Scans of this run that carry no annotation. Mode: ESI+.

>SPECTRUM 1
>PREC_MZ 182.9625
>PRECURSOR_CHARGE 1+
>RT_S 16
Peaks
mz:162.9938 i:999;
mz:134.9989 i:883;
mz:153.0095 i:587;
mz:172.9781 i:153;
mz:144.9831 i:90;
mz:116.9883 i:87;
mz:105.0033 i:39;
mz:181.0040 i:17;
mz:98.9775 i:15;
mz:154.9672 i:15

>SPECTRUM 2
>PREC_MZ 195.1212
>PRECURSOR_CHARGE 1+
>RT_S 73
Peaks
mz:195.1214 i:999;
mz:136.0474 i:446;
mz:135.0439 i:176;
mz:58.0656 i:125;
mz:165.0942 i:48

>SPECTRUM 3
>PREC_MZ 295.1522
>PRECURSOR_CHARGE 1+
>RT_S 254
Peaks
mz:295.1510 i:999;
mz:58.0656 i:143;
mz:277.2154 i:111;
mz:109.1011 i:76;
mz:119.0859 i:76;
mz:181.1246 i:74;
mz:286.7863 i:71;
mz:71.0859 i:70;
mz:69.0700 i:60;
mz:50.0762 i:48

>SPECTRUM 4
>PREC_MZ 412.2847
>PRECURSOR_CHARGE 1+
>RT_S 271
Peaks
mz:337.2527 i:999;
mz:412.2817 i:821;
mz:319.2420 i:639;
mz:76.0395 i:552;
mz:209.1325 i:486;
mz:158.0812 i:343;
mz:227.1433 i:338;
mz:213.1638 i:294;
mz:199.1478 i:219;
mz:211.1482 i:200

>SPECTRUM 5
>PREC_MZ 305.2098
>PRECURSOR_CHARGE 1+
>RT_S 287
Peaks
mz:305.2086 i:999;
mz:273.1859 i:209;
mz:81.0702 i:100;
mz:107.0853 i:81;
mz:90.9770 i:70;
mz:146.0653 i:70;
mz:119.0853 i:68;
mz:135.0799 i:66;
mz:95.0851 i:59;
mz:77.8890 i:54

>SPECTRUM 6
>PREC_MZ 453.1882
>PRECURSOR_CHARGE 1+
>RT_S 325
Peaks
mz:453.1885 i:999;
mz:210.1854 i:131;
mz:355.2625 i:82;
mz:145.1019 i:62;
mz:224.9059 i:62;
mz:95.0857 i:60;
mz:213.8532 i:56;
mz:271.7314 i:54;
mz:109.1008 i:54;
mz:54.0842 i:40

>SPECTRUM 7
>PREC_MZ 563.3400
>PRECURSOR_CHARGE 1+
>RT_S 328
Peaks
mz:563.3396 i:999;
mz:277.0891 i:645;
mz:471.2896 i:149;
mz:483.8090 i:106;
mz:102.0525 i:76;
mz:117.9919 i:72;
mz:522.2303 i:67

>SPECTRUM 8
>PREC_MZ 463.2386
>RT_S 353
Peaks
mz:463.2427 i:999;
mz:176.9922 i:682;
mz:251.0289 i:479;
mz:195.0031 i:298;
mz:371.1951 i:186;
mz:420.2218 i:179;
mz:300.2615 i:70;
mz:120.9664 i:61;
mz:318.7571 i:37;
mz:411.3463 i:36

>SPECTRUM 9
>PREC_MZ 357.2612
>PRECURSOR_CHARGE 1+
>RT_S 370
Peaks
mz:357.2592 i:999;
mz:135.1165 i:120;
mz:109.1011 i:110;
mz:215.1800 i:67;
mz:133.1012 i:66;
mz:95.0857 i:65;
mz:161.1331 i:62;
mz:81.0700 i:57;
mz:93.0699 i:51;
mz:145.1011 i:48

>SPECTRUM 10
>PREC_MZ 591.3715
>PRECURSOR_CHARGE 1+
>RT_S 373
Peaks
mz:591.3711 i:999;
mz:277.0896 i:698;
mz:499.3231 i:245

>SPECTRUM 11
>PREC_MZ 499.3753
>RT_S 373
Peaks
mz:499.3760 i:999;
mz:438.2070 i:226;
mz:198.9746 i:212;
mz:407.1939 i:155;
mz:167.9801 i:142;
mz:314.2764 i:60;
mz:183.8168 i:57;
mz:124.9377 i:47;
mz:62.9821 i:47;
mz:55.9314 i:44

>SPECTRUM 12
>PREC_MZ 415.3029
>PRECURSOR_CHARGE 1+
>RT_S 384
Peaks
mz:415.3032 i:999;
mz:115.0366 i:314;
mz:119.0856 i:164;
mz:323.2549 i:19

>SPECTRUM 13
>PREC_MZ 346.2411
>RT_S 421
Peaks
mz:346.2719 i:999;
mz:346.2392 i:205

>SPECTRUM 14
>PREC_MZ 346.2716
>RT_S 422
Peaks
mz:346.2718 i:999;
mz:346.2396 i:169

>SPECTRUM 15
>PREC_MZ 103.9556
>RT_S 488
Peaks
mz:62.9295 i:999;
mz:58.0656 i:170;
mz:60.0813 i:48;
mz:97.0080 i:14

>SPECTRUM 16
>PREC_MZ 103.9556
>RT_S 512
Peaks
mz:62.9295 i:999;
mz:58.0656 i:151;
mz:60.0813 i:31;
mz:86.0966 i:12

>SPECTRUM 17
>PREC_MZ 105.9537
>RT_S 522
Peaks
mz:64.9276 i:999;
mz:65.0264 i:70;
mz:57.0757 i:22

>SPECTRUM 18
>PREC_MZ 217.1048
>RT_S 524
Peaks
mz:80.9481 i:999;
mz:217.1043 i:606;
mz:90.9768 i:272;
mz:196.9429 i:50;
mz:74.9324 i:49;
mz:152.9494 i:45;
mz:58.8960 i:38;
mz:54.0121 i:32

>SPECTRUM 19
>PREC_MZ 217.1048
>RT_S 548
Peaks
mz:217.1046 i:999;
mz:80.9479 i:869;
mz:90.9766 i:174;
mz:154.8608 i:66;
mz:101.8695 i:61;
mz:117.9740 i:61;
mz:107.9838 i:56;
mz:56.9149 i:47

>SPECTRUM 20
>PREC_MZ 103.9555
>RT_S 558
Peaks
mz:62.9295 i:999;
mz:58.0656 i:103;
mz:57.6065 i:39

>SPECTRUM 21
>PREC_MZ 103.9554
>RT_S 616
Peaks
mz:62.9295 i:999;
mz:67.4796 i:63;
mz:88.8863 i:61;
mz:52.5244 i:52

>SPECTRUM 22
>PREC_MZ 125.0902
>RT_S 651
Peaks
mz:125.0904 i:999;
mz:84.8893 i:62

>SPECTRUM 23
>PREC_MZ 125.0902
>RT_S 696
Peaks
mz:125.0904 i:999;
mz:95.0395 i:58;
mz:55.0712 i:50

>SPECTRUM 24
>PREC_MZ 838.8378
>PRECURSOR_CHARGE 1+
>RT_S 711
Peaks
mz:226.9517 i:999;
mz:158.9643 i:458;
mz:90.9767 i:308;
mz:362.9283 i:116;
mz:430.9142 i:74;
mz:730.8940 i:63;
mz:282.2116 i:60;
mz:466.8072 i:57;
mz:256.3090 i:57;
mz:79.0688 i:56

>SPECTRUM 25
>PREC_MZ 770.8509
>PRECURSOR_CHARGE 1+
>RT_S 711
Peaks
mz:226.9513 i:999;
mz:158.9639 i:510;
mz:90.9765 i:473;
mz:362.9262 i:159;
mz:610.7863 i:70;
mz:217.1640 i:53

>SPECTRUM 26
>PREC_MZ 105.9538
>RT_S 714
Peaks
mz:64.9276 i:999;
mz:97.0076 i:722;
mz:78.9973 i:90;
mz:99.0035 i:61;
mz:60.9868 i:27;
mz:105.9535 i:20;
mz:65.0264 i:15;
mz:88.0755 i:13;
mz:58.0657 i:10

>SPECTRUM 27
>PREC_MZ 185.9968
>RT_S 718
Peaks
mz:117.9595 i:999;
mz:135.9701 i:564;
mz:162.9916 i:100;
mz:51.9405 i:69;
mz:78.8988 i:66;
mz:57.9168 i:57

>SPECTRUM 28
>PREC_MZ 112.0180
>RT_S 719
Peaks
mz:70.9421 i:999;
mz:89.0020 i:739;
mz:88.9524 i:599;
mz:98.0072 i:405;
mz:106.9629 i:145;
mz:88.0043 i:87;
mz:71.9405 i:64;
mz:97.0095 i:40;
mz:107.0124 i:18;
mz:79.9967 i:17

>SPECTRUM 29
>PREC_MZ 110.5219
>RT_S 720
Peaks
mz:87.0041 i:999;
mz:88.0042 i:115;
mz:77.9989 i:105;
mz:96.0093 i:90;
mz:97.0095 i:59;
mz:72.9373 i:59;
mz:90.9476 i:31;
mz:108.9583 i:15

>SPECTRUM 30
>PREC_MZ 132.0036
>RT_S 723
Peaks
mz:72.9374 i:999;
mz:122.0193 i:817;
mz:113.9638 i:628;
mz:90.9478 i:594;
mz:88.0043 i:470;
mz:99.0033 i:416;
mz:62.9295 i:404;
mz:90.9033 i:368;
mz:121.9662 i:309;
mz:97.0094 i:271

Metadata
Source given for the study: environmental samples
Acquired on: Q Exactive
Sample: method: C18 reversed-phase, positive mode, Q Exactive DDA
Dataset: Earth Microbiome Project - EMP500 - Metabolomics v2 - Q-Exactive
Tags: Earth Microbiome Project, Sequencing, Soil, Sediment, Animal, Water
